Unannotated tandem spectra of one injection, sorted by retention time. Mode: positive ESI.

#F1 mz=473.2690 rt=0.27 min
mz <- c(428.9254, 412.9188, 412.8912, 350.9215, 301.1346, 195.0909, 59.0606)
intensity <- c(0.080, 0.078, 0.118, 0.054, 0.268, 0.054, 1.000)

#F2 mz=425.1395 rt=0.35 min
mz <- c(425.1385, 335.1061, 317.0957, 308.8782, 306.9708, 266.1019, 250.9191, 248.0914, 220.0421, 217.0624, 202.0315, 200.0369, 191.0398, 176.0700, 160.0418, 148.0601, 135.0021, 114.0367)
intensity <- c(1.000, 0.152, 0.026, 0.081, 0.041, 0.061, 0.025, 0.021, 0.051, 0.194, 0.061, 0.021, 0.045, 0.050, 0.486, 0.031, 0.101, 0.047)

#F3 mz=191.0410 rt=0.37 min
mz <- c(191.0397, 173.0272, 150.0034, 132.9883, 80.9441, 62.9846)
intensity <- c(1.000, 0.070, 0.006, 0.030, 0.006, 0.006)

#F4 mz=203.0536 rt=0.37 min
mz <- c(203.0526, 162.0524, 143.0578, 135.0029, 120.9658)
intensity <- c(1.000, 0.015, 0.005, 0.013, 0.103)

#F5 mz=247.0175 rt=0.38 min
mz <- c(247.0145, 186.9940, 135.0021, 104.9918, 82.9455)
intensity <- c(0.260, 0.075, 1.000, 0.127, 0.128)

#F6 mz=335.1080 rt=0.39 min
mz <- c(317.0939, 276.9630, 276.9058, 274.9630, 273.0132, 252.9179, 252.8567, 222.9051, 219.0261, 216.9950, 176.0700, 162.0474, 160.0424, 154.8798, 135.0022, 114.0357, 112.8941, 96.9208)
intensity <- c(0.043, 0.257, 0.062, 0.317, 0.051, 0.129, 0.220, 0.096, 0.355, 0.102, 0.556, 0.041, 0.592, 0.099, 1.000, 0.120, 0.356, 0.081)

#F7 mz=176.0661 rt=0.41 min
mz <- c(176.0661, 159.1012, 135.0032, 134.0184)
intensity <- c(1.000, 0.013, 0.413, 0.026)

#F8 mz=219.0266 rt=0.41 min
mz <- c(219.0274, 177.0621, 159.0496, 137.0075, 136.9403, 135.0051, 85.0295)
intensity <- c(0.860, 0.044, 0.054, 0.046, 1.000, 0.042, 0.035)

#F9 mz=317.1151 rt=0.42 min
mz <- c(317.1157, 257.0576, 256.9834, 235.0585, 234.9203, 218.9409, 177.0682, 176.0667, 175.0321, 166.9493, 164.0298, 159.0776, 152.9743, 150.9744, 148.9393, 136.9404, 135.0021, 120.0026)
intensity <- c(1.000, 0.013, 0.060, 0.021, 0.012, 0.041, 0.020, 0.026, 0.027, 0.038, 0.040, 0.012, 0.123, 0.025, 0.020, 0.132, 0.019, 0.011)

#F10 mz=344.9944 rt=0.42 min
mz <- c(344.9935, 285.0426, 262.9839, 262.9261, 232.9772, 225.0262, 224.9657, 214.0071, 203.0536, 192.0379, 181.0222, 176.0688, 175.0364, 164.9486, 150.9767, 135.0024, 104.9915, 98.9180)
intensity <- c(1.000, 0.027, 0.179, 0.219, 0.032, 0.022, 0.027, 0.025, 0.051, 0.032, 0.072, 0.023, 0.022, 0.039, 0.620, 0.071, 0.038, 0.062)

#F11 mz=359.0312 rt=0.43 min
mz <- c(359.0266, 301.1404, 298.9994, 276.9620, 276.9012, 260.9286, 247.0178, 246.9565, 219.0262, 216.9944, 198.0508, 195.0323, 191.0773, 191.0418, 178.9239, 135.0024, 112.8961, 96.9225)
intensity <- c(1.000, 0.060, 0.240, 0.138, 0.185, 0.043, 0.117, 0.039, 0.093, 0.266, 0.042, 0.053, 0.039, 0.063, 0.042, 0.649, 0.152, 0.033)

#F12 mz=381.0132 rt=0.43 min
mz <- c(381.0118, 299.0096, 217.0048, 186.9948, 135.0025)
intensity <- c(0.265, 1.000, 0.085, 0.031, 0.804)

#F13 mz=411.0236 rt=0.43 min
mz <- c(411.0217, 350.9993, 329.0196, 299.0086, 268.9981, 247.0112, 246.9545, 217.0065, 186.9945, 176.0660, 135.0020, 104.9917)
intensity <- c(0.411, 0.050, 1.000, 0.159, 0.080, 0.166, 0.060, 0.037, 0.043, 0.080, 0.488, 0.032)

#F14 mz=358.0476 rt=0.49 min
mz <- c(358.0461, 342.1978, 341.2173, 341.1960, 341.1664, 341.0949, 311.1548, 298.0151, 276.1236, 276.0358, 256.9615, 199.0523, 194.0215, 164.0282, 135.0036, 134.0183, 120.0028, 102.1276)
intensity <- c(1.000, 0.086, 0.061, 0.080, 0.063, 0.923, 0.097, 0.080, 0.144, 0.112, 0.102, 0.070, 0.182, 0.444, 0.074, 0.110, 0.061, 0.085)

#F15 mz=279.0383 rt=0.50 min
mz <- c(205.0857, 149.0228, 121.0281)
intensity <- c(0.111, 1.000, 0.041)

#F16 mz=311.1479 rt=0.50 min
mz <- c(311.1432, 294.2000, 293.1742, 266.1848, 265.1780, 255.1220, 251.1800, 250.1774, 237.1094, 228.0218, 221.1164, 209.1172, 194.1551, 181.0801, 164.0259, 137.0563, 123.0401, 111.0481)
intensity <- c(1.000, 0.050, 0.045, 0.024, 0.019, 0.086, 0.070, 0.037, 0.169, 0.017, 0.031, 0.175, 0.026, 0.044, 0.023, 0.020, 0.029, 0.018)

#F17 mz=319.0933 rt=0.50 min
mz <- c(302.1609, 278.1461, 259.1313, 259.1090, 258.9811, 243.2464, 237.1496, 237.1091, 237.0833, 236.9892, 216.9908, 214.0058, 213.1027, 207.0518, 170.1186, 151.1168, 150.1111, 132.1035)
intensity <- c(0.719, 0.334, 0.322, 0.990, 0.751, 0.312, 1.000, 0.466, 0.513, 0.287, 0.314, 0.390, 0.389, 0.885, 0.348, 0.328, 0.733, 0.379)

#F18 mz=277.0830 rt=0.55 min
mz <- c(277.0860, 216.9927, 172.9595, 157.0494, 157.0195, 135.0020)
intensity <- c(0.722, 1.000, 0.031, 0.083, 0.033, 0.146)

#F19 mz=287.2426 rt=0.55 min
mz <- c(287.2436, 270.2093, 270.1815, 269.2433, 269.2183, 269.1822, 251.1958, 242.9602, 227.0179, 204.9677, 203.1406, 171.1485, 166.9998, 144.9269, 122.9655, 100.0766, 72.0456, 59.0630)
intensity <- c(1.000, 0.030, 0.048, 0.033, 0.057, 0.051, 0.029, 0.034, 0.111, 0.086, 0.080, 0.397, 0.036, 0.040, 0.067, 0.266, 0.036, 0.027)

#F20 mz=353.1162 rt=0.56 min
mz <- c(353.1185, 309.1266, 293.2119, 293.0935, 292.9801, 292.9316, 271.1316, 271.0911, 263.1208, 217.0598, 177.1036, 177.0733, 174.0572, 161.0406, 160.0413, 128.0517, 114.0366, 100.0410)
intensity <- c(1.000, 0.623, 0.043, 0.047, 0.212, 0.056, 0.078, 0.060, 0.084, 0.053, 0.070, 0.043, 0.336, 0.051, 0.337, 0.208, 0.047, 0.058)

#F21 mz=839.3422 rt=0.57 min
mz <- c(839.3453, 453.1679, 425.1371)
intensity <- c(0.145, 1.000, 0.349)

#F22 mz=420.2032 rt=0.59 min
mz <- c(420.2035, 403.1772, 385.1724, 361.9856, 360.0178, 338.1060, 325.0407, 283.1175, 267.1201, 265.1073, 193.1160, 147.0649, 137.0596, 129.0530, 119.0492, 91.0553, 69.0352)
intensity <- c(0.419, 1.000, 0.061, 0.037, 0.055, 0.048, 0.035, 0.982, 0.064, 0.417, 0.030, 0.074, 0.066, 0.046, 0.767, 0.034, 0.033)

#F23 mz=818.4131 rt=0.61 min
mz <- c(818.4062, 432.2386, 415.2123, 404.2054, 387.1805, 281.1362, 119.0851)
intensity <- c(0.426, 0.580, 1.000, 0.196, 0.297, 0.050, 0.093)

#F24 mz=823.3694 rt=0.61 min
mz <- c(823.3702, 437.1943, 409.1634)
intensity <- c(0.359, 1.000, 0.292)

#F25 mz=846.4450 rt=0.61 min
mz <- c(846.4435, 432.2385, 415.2112, 281.1383, 135.0797, 119.0853)
intensity <- c(0.233, 0.519, 1.000, 0.077, 0.033, 0.112)

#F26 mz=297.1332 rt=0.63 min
mz <- c(297.1351, 280.1619, 279.2295, 279.1207, 206.0885, 205.0895, 151.0740, 150.0250, 149.0216, 133.0636, 105.0695)
intensity <- c(0.503, 0.091, 0.056, 0.098, 0.060, 0.032, 0.044, 0.199, 0.218, 1.000, 0.097)

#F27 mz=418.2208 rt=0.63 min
mz <- c(418.2183, 401.3049, 401.2904, 401.2395, 401.1981, 401.1660, 383.3092, 383.2968, 383.1499, 283.1530, 265.1317, 136.0853, 133.0656, 121.0930, 120.0886, 119.0857, 119.0481, 88.1133)
intensity <- c(1.000, 0.034, 0.021, 0.017, 0.021, 0.021, 0.021, 0.021, 0.027, 0.021, 0.031, 0.036, 0.019, 0.118, 0.272, 0.343, 0.022, 0.022)

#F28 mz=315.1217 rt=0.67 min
mz <- c(315.1253, 195.0107, 187.1134, 149.0589, 133.0621, 105.0338)
intensity <- c(0.111, 0.083, 0.053, 1.000, 0.032, 0.114)

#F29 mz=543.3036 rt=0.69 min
mz <- c(543.3090, 456.2360, 453.1615, 437.1954, 328.2074, 327.2030, 129.1369, 129.1018, 129.0650, 128.1177, 127.0953, 87.0559)
intensity <- c(1.000, 0.029, 0.051, 0.238, 0.034, 0.033, 0.068, 0.754, 0.027, 0.024, 0.032, 0.117)

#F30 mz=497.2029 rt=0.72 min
mz <- c(497.1988, 439.1960, 438.1965, 437.1941, 363.1282, 229.0553, 155.0196, 143.0193)
intensity <- c(1.000, 0.035, 0.055, 0.532, 0.222, 0.160, 0.033, 0.020)

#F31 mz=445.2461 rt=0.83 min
mz <- c(445.2440, 197.0800, 194.1145, 119.0840, 59.0616)
intensity <- c(1.000, 0.012, 0.008, 0.006, 0.153)

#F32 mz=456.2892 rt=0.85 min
mz <- c(439.3287, 439.1873, 421.3372, 160.0402, 88.1116, 59.0624)
intensity <- c(0.131, 0.030, 0.043, 0.036, 1.000, 0.161)

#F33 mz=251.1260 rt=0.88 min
mz <- c(251.1242, 234.1629, 216.1313, 215.1785, 205.0843, 195.0981, 191.1112, 177.0626, 177.0511, 149.0218, 133.0642, 121.0267, 117.0679, 105.0682, 77.0380)
intensity <- c(0.267, 0.090, 0.065, 0.032, 0.042, 0.031, 0.041, 0.039, 0.071, 0.639, 1.000, 0.067, 0.048, 0.130, 0.039)

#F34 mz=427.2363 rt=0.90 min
mz <- c(427.2351, 410.3224, 409.3093, 344.9881, 323.0266, 262.9810, 133.0847, 119.0853, 59.0623)
intensity <- c(1.000, 0.034, 0.006, 0.023, 0.009, 0.022, 0.006, 0.008, 0.172)

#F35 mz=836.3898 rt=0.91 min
mz <- c(836.3965, 651.5350, 438.1973, 437.1943, 422.2041, 421.1971, 415.2164, 405.1574)
intensity <- c(1.000, 0.081, 0.678, 0.546, 0.370, 0.359, 0.035, 0.049)

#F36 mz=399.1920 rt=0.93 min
mz <- c(399.1962, 343.1304, 338.9758, 317.1156, 287.0675, 283.1091, 250.0937, 227.0491, 175.0168, 119.0843)
intensity <- c(0.946, 1.000, 0.036, 0.113, 0.195, 0.095, 0.040, 0.094, 0.041, 0.186)

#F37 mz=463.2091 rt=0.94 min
mz <- c(463.2138, 446.2245, 446.1201, 428.2415, 422.1836, 421.1950, 418.2173, 403.2188, 403.1583, 403.1324, 381.2663, 381.1074, 365.1414, 343.0079, 301.1423, 245.1559, 216.9819, 59.0624)
intensity <- c(1.000, 0.041, 0.023, 0.015, 0.124, 0.019, 0.019, 0.012, 0.007, 0.017, 0.008, 0.037, 0.023, 0.008, 0.016, 0.016, 0.010, 0.137)

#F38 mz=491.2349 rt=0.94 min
mz <- c(491.2327, 474.3006, 474.2530, 456.3768, 456.3050, 456.2780, 456.2346, 447.1848, 432.2274, 431.2068, 431.1660, 409.2211, 409.1826, 409.1588, 340.1829, 245.1498, 119.0826, 59.0619)
intensity <- c(1.000, 0.027, 0.008, 0.009, 0.011, 0.008, 0.025, 0.008, 0.008, 0.008, 0.013, 0.013, 0.008, 0.021, 0.012, 0.008, 0.012, 0.143)

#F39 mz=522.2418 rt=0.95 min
mz <- c(522.2425, 505.2190, 466.1723, 449.1491, 393.0843, 385.1631, 337.0240, 260.9909, 244.2597, 105.0699)
intensity <- c(0.424, 0.299, 0.042, 1.000, 0.369, 0.046, 0.092, 0.040, 0.035, 0.041)

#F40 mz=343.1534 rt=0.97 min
mz <- c(302.1414, 301.1456, 301.1312, 291.1347, 283.1066, 282.9638, 263.1490, 252.0716, 246.1234, 241.9902, 240.9863, 223.1507, 204.0911, 176.0911, 163.0741, 158.0848, 105.0331, 88.1093)
intensity <- c(0.645, 0.104, 0.066, 0.038, 0.063, 0.088, 0.180, 0.035, 0.064, 0.041, 0.040, 0.044, 0.032, 0.102, 1.000, 0.044, 0.247, 0.034)

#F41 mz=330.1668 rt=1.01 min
mz <- c(313.1431, 239.0692, 205.0856, 149.0224, 91.0548)
intensity <- c(1.000, 0.066, 0.376, 0.894, 0.594)

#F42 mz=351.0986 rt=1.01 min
mz <- c(351.1012, 334.2269, 334.1805, 319.2214, 310.2284, 295.0935, 277.0877, 269.1909, 268.0982, 233.0646, 221.0984, 215.0923, 193.0604, 186.9940, 171.1126, 155.0779, 127.0895, 59.0595)
intensity <- c(1.000, 0.023, 0.023, 0.051, 0.080, 0.027, 0.167, 0.023, 0.021, 0.031, 0.028, 0.018, 0.102, 0.022, 0.021, 0.024, 0.018, 0.015)

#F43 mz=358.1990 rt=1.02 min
mz <- c(358.1998, 341.3039, 341.2467, 341.1840, 341.0956, 323.2784, 317.2091, 305.2560, 298.0139, 256.9641, 229.0461, 88.1127, 59.0632)
intensity <- c(0.297, 0.031, 0.035, 0.070, 1.000, 0.045, 0.071, 0.037, 0.076, 0.390, 0.035, 0.041, 0.068)

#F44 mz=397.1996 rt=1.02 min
mz <- c(397.2005, 380.3130, 379.3066, 379.2805, 337.2016, 337.0558, 274.2723, 263.1273, 239.1446, 135.0803, 133.0937, 133.0627, 119.0846, 69.0365, 59.0610)
intensity <- c(1.000, 0.065, 0.034, 0.017, 0.065, 0.021, 0.088, 0.480, 0.049, 0.070, 0.026, 0.036, 0.407, 0.021, 0.019)

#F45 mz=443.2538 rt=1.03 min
mz <- c(443.2516, 426.2545, 425.3730, 408.2579, 398.2109, 383.2725, 383.1718, 360.9743, 332.2636, 323.2565, 305.2356, 301.1338, 292.9818, 264.1292, 263.1291, 179.0989, 119.0856, 59.0625)
intensity <- c(1.000, 0.012, 0.039, 0.018, 0.017, 0.063, 0.034, 0.025, 0.021, 0.047, 0.020, 0.061, 0.015, 0.033, 0.033, 0.016, 0.057, 0.178)

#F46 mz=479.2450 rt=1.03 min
mz <- c(479.2407, 477.7131, 462.1977, 438.3005, 438.1912, 437.2551, 421.2013, 421.1638, 419.2304, 419.1834, 418.9891, 247.9902, 59.0668)
intensity <- c(1.000, 0.007, 0.014, 0.007, 0.031, 0.014, 0.014, 0.010, 0.010, 0.180, 0.014, 0.008, 0.006)

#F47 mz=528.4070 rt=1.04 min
mz <- c(528.4097, 511.3857, 467.3596, 415.2209, 371.2276, 327.2072, 313.3091, 229.2259, 221.1374, 177.1097, 133.0848, 89.0609, 85.1025)
intensity <- c(1.000, 0.242, 0.010, 0.008, 0.125, 0.017, 0.019, 0.014, 0.016, 0.037, 0.050, 0.023, 0.008)

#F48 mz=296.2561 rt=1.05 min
mz <- c(296.2549, 279.1560, 205.0851, 149.0226)
intensity <- c(0.188, 0.202, 0.174, 1.000)

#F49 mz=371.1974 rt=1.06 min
mz <- c(371.1940, 354.2484, 354.1809, 353.2529, 315.1345, 311.1791, 292.9984, 289.1545, 275.2748, 268.2618, 259.0662, 231.0667, 185.1275, 175.0160, 157.0961, 133.0640, 129.0513, 59.0626)
intensity <- c(1.000, 0.025, 0.059, 0.051, 0.165, 0.024, 0.023, 0.031, 0.045, 0.550, 0.036, 0.027, 0.061, 0.054, 0.025, 0.031, 0.033, 0.633)

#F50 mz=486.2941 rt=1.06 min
mz <- c(486.2970, 469.3618, 469.2200, 469.1767, 445.2274, 445.2079, 383.0967, 329.2095, 283.1613, 235.0924, 220.9674, 202.9701, 134.0912, 119.0909, 89.0570, 88.1135, 71.0631, 59.0613)
intensity <- c(1.000, 0.471, 0.082, 0.055, 0.149, 0.071, 0.049, 0.038, 0.085, 0.051, 0.075, 0.060, 0.058, 0.046, 0.047, 0.254, 0.080, 0.045)

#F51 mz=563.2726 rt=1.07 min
mz <- c(563.2746, 545.3458, 503.2993, 503.2512, 503.0429, 481.2097, 313.3190, 285.1742, 267.1715, 133.0683, 59.0683, 59.0618)
intensity <- c(1.000, 0.011, 0.040, 0.030, 0.020, 0.030, 0.040, 0.030, 0.051, 0.016, 0.015, 0.035)

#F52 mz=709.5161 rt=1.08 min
mz <- c(692.4680, 649.1932, 313.3199)
intensity <- c(0.066, 0.042, 1.000)

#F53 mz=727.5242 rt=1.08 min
mz <- c(727.5272, 313.3196)
intensity <- c(0.267, 1.000)

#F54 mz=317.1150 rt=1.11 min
mz <- c(317.1136, 300.2628, 299.2788, 282.2497, 281.2454, 264.2397, 256.9597, 246.2299, 198.1626, 176.1525, 156.1444, 141.1237, 111.1145, 109.1063, 97.1025, 81.0682, 71.0870, 57.0690)
intensity <- c(1.000, 0.180, 0.020, 0.387, 0.019, 0.076, 0.077, 0.051, 0.013, 0.015, 0.016, 0.013, 0.016, 0.019, 0.017, 0.014, 0.013, 0.013)

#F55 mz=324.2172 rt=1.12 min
mz <- c(324.2196, 307.2305, 307.1942, 307.1769, 306.2475, 289.1909, 282.1788, 279.1598, 279.0977, 271.1998, 265.1476, 263.9733, 250.1760, 223.1085, 205.0892, 205.0807, 149.0227, 92.0303)
intensity <- c(1.000, 0.120, 0.072, 0.040, 0.060, 0.047, 0.089, 0.332, 0.038, 0.023, 0.030, 0.030, 0.029, 0.065, 0.054, 0.067, 0.203, 0.031)

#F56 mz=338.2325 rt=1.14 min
mz <- c(321.2484, 321.2357, 321.1801, 303.2264, 296.1926, 280.0945, 278.9582, 233.1525, 187.1064, 133.0627, 125.0371, 88.1174, 88.1093, 84.0818, 60.0824, 60.0685, 59.0690, 59.0614)
intensity <- c(0.412, 0.237, 0.142, 0.460, 0.182, 0.177, 0.198, 0.161, 0.163, 0.229, 0.118, 0.161, 0.122, 0.242, 0.444, 0.123, 0.139, 1.000)

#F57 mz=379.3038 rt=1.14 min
mz <- c(362.2494, 362.2175, 343.0888, 338.2071, 337.1852, 319.1635, 319.0021, 260.1535, 250.0854, 239.1411, 236.1426, 232.0891, 232.0724, 214.9579, 133.0847, 101.1043, 88.1172, 59.0585)
intensity <- c(0.097, 0.633, 0.190, 0.376, 0.376, 0.366, 0.823, 0.495, 1.000, 0.514, 0.315, 0.468, 0.585, 0.825, 0.177, 0.437, 0.456, 0.157)

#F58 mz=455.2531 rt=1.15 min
mz <- c(455.2542, 420.3216, 59.0625)
intensity <- c(1.000, 0.026, 0.507)

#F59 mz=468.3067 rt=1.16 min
mz <- c(468.3100, 451.3677, 451.3473, 450.2994, 433.3372, 427.3659, 427.1403, 415.3217, 408.2074, 408.1799, 285.2350, 283.1710, 239.1474, 184.0718, 177.1148, 133.0887, 104.1104, 88.1161)
intensity <- c(1.000, 0.051, 0.068, 0.064, 0.085, 0.041, 0.049, 0.020, 0.074, 0.028, 0.024, 0.060, 0.022, 0.156, 0.028, 0.043, 0.028, 0.022)

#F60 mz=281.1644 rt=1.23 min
mz <- c(281.1643, 245.2340, 207.0904, 206.0880, 151.0276, 150.0257, 149.0238)
intensity <- c(0.319, 0.044, 0.170, 0.091, 1.000, 0.754, 0.559)

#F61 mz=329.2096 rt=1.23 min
mz <- c(329.2070, 312.2616, 312.2379, 312.2196, 312.1750, 311.2573, 268.9789, 268.2783, 268.2572, 253.0018, 250.9859, 247.0003, 189.0664, 176.9877, 174.9893, 98.9853, 97.0676, 59.0641)
intensity <- c(1.000, 0.023, 0.014, 0.016, 0.018, 0.032, 0.017, 0.031, 0.034, 0.053, 0.012, 0.032, 0.018, 0.021, 0.042, 0.100, 0.013, 0.022)

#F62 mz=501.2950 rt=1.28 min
mz <- c(499.7162, 440.9534, 419.1971, 380.2617, 122.0709, 59.0623)
intensity <- c(0.064, 0.060, 0.185, 1.000, 0.991, 0.914)

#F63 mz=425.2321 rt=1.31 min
mz <- c(425.2323, 407.3719, 343.2227, 313.2385, 291.1610, 233.1244, 210.1785, 177.1246, 151.0715, 141.0904, 135.0783, 133.0651, 119.0888, 119.0836, 107.0835, 105.0775, 99.0463, 85.0274)
intensity <- c(0.594, 0.130, 0.329, 0.086, 0.694, 0.099, 0.070, 0.129, 0.060, 0.221, 0.253, 1.000, 0.079, 0.053, 0.100, 0.066, 0.195, 0.089)

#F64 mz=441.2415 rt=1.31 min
mz <- c(424.3586, 424.3339, 423.3603, 423.3440, 405.3433, 388.3031, 381.2102, 381.1454, 380.9353, 377.3606, 348.7242, 340.2080, 287.2439, 229.1970, 198.9879, 131.0899, 71.0875, 59.0635)
intensity <- c(0.362, 0.271, 0.677, 0.439, 0.353, 0.346, 0.343, 0.685, 0.257, 0.256, 0.860, 0.648, 0.717, 0.465, 0.309, 0.352, 0.259, 1.000)

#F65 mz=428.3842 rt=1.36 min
mz <- c(428.3804, 411.2191, 393.3412, 392.3132, 368.0167, 327.1872, 321.1848, 267.1556, 249.1130, 247.0027, 242.2521, 135.0775, 120.0855, 119.0891, 102.1263, 93.0687, 88.1126, 59.0633)
intensity <- c(1.000, 0.043, 0.042, 0.055, 0.066, 0.101, 0.038, 0.046, 0.099, 0.044, 0.044, 0.041, 0.031, 0.046, 0.085, 0.027, 0.123, 0.334)

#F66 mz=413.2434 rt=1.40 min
mz <- c(395.2971, 353.2535, 301.1305, 292.9713, 279.1198, 251.1310, 145.1082, 135.0059, 133.0625, 119.0843, 88.1126, 59.0622)
intensity <- c(0.187, 0.118, 0.245, 0.161, 0.157, 0.149, 0.113, 0.037, 0.424, 0.103, 0.147, 1.000)

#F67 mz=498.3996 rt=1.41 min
mz <- c(498.3964, 496.7763, 481.4085, 481.3666, 480.3280, 463.3685, 463.3138, 457.3135, 372.9704, 327.2052, 309.1819, 243.2331, 186.0769, 185.0765, 184.0720, 177.1078, 133.0854, 89.0594)
intensity <- c(1.000, 0.027, 0.018, 0.260, 0.023, 0.013, 0.016, 0.019, 0.037, 0.174, 0.024, 0.038, 0.064, 0.062, 0.113, 0.015, 0.058, 0.029)

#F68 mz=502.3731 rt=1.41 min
mz <- c(502.3723, 485.3433, 484.2766, 361.2738, 359.2047, 335.2559, 291.2308, 247.2026, 177.1131, 165.0903, 133.0850, 121.0636, 88.1110)
intensity <- c(1.000, 0.580, 0.019, 0.092, 0.182, 0.020, 0.065, 0.041, 0.019, 0.032, 0.033, 0.024, 0.020)

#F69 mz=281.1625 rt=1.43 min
mz <- c(281.1632, 207.0918, 206.0868, 198.0915, 151.0278, 150.0262, 149.0225, 121.0250)
intensity <- c(0.319, 0.268, 0.084, 0.037, 1.000, 0.994, 0.633, 0.056)

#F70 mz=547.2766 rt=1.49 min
mz <- c(530.3809, 529.3701, 529.3393, 442.3164, 404.2390, 403.2395, 336.2665, 335.2667, 292.2340, 291.2394, 185.0752, 184.0723, 177.1098, 165.0919, 133.0853, 119.0845, 89.0605, 59.0626)
intensity <- c(1.000, 0.143, 0.067, 0.054, 0.145, 0.162, 0.057, 0.065, 0.149, 0.057, 0.245, 0.821, 0.082, 0.065, 0.085, 0.131, 0.060, 0.074)

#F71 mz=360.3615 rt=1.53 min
mz <- c(360.3639, 343.1707, 343.1566, 343.1053, 325.2673, 301.1423, 268.2978, 256.2557, 241.9952, 240.2642, 214.9537, 207.1149, 163.0739, 136.1122, 129.0723, 119.0865, 105.0325, 91.0553)
intensity <- c(1.000, 0.019, 0.045, 0.019, 0.018, 0.077, 0.043, 0.020, 0.018, 0.043, 0.019, 0.040, 0.196, 0.017, 0.021, 0.069, 0.030, 0.028)

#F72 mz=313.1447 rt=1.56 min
mz <- c(313.1444, 296.2123, 295.2097, 281.2398, 253.1556, 239.0727, 212.1229, 205.0863, 193.1052, 172.1724, 149.0225, 91.0545)
intensity <- c(0.378, 0.045, 0.049, 0.040, 0.030, 0.104, 0.035, 0.349, 0.063, 0.044, 1.000, 0.645)

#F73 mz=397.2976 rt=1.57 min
mz <- c(380.2498, 359.3499, 355.2028, 296.1769, 271.1518, 263.1211, 207.0959, 199.1150, 183.1013, 177.1125, 165.0878, 157.1023, 135.0872, 133.0735, 121.0707, 121.0603, 119.0848, 59.0638)
intensity <- c(0.199, 0.064, 0.128, 0.117, 1.000, 0.166, 0.489, 0.096, 0.184, 0.204, 0.087, 0.085, 0.356, 0.078, 0.112, 0.112, 0.278, 0.218)

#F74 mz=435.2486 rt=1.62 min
mz <- c(435.2492, 418.2482, 417.3307, 399.3310, 375.1798, 374.9853, 357.3035, 353.1271, 352.1531, 315.3086, 184.0725, 175.1380, 124.9941, 59.0617)
intensity <- c(1.000, 0.034, 0.127, 0.020, 0.104, 0.045, 0.006, 0.019, 0.043, 0.023, 0.034, 0.009, 0.018, 0.008)

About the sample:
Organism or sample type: Homo sapiens
This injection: material: cultured hepatoma cells; strain: HuH-7 Lok; treatment: oleic acid 200 uM; method: positive mode QTOF lipidomics; time: 24 h; medium: delipidated serum DMEM; genotype: GCKR P446L overexpression
Study: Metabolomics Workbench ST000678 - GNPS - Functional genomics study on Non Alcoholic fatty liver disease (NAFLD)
